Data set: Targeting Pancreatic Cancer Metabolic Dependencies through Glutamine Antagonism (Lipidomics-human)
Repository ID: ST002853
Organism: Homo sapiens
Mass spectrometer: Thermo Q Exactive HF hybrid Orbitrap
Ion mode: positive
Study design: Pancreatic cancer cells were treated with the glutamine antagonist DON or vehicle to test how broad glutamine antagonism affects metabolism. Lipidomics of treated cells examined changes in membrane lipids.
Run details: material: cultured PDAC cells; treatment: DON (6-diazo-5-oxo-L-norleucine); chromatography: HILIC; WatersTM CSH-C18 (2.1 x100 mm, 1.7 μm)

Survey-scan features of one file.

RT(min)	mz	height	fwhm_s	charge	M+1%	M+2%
7.89	336.1754	4.2e4	13	-	-	-
7.89	119.0835	3.6e4	14	-	-	-
7.89	121.5263	3.3e4	30	-	-	-
7.89	82.0658	3.1e4	20	-	-	-
7.89	278.0652	3.0e4	14	-	-	-
7.89	188.1393	2.8e4	12	-	-	-
7.89	121.4661	2.6e4	23	-	-	-
7.89	77.7494	2.4e4	23	-	-	-
7.91	121.4705	1.5e5	11	-	-	-
7.91	121.5142	1.3e5	8	-	-	-
7.91	139.1482	1.3e5	10	-	-	-
7.91	92.1265	9.9e4	12	-	-	-
7.91	197.1647	6.8e4	33	-	-	-
7.91	339.0585	3.9e4	11	-	-	-
7.91	198.0550	3.5e4	17	-	-	-
7.91	257.1494	3.4e4	14	-	-	-
7.91	132.4624	3.3e4	21	-	-	-
7.91	93.4825	2.4e4	38	-	-	-
7.94	77.7439	1.2e5	5	-	-	-
7.94	280.1386	1.0e5	22	-	-	-
7.94	77.7330	7.4e4	20	-	-	-
7.94	227.0635	5.5e4	17	-	-	-
7.94	131.7428	4.7e4	20	-	-	-
7.94	468.1615	4.3e4	18	-	-	-
7.94	77.7217	3.3e4	7	-	-	-
7.94	77.7896	2.7e4	47	-	-	-
7.96	139.0895	9.6e4	8	-	-	-
7.96	319.0990	3.3e4	11	-	-	-
7.96	74.0608	2.6e4	24	-	-	-
7.98	121.5154	1.5e5	22	-	-	-
7.98	77.7676	7.7e4	10	-	-	-
7.98	89.0733	7.1e4	12	-	-	-
7.98	88.0401	4.8e4	16	-	-	-
7.98	192.0243	3.5e4	18	-	-	-
7.98	121.4633	2.9e4	45	-	-	-
7.98	258.1090	2.8e4	15	-	-	-
7.98	121.5067	2.5e4	41	-	-	-
8.00	121.4934	9.8e4	7	-	-	-
8.00	121.4492	5.9e4	10	-	-	-
8.00	227.1750	2.6e4	30	-	-	-
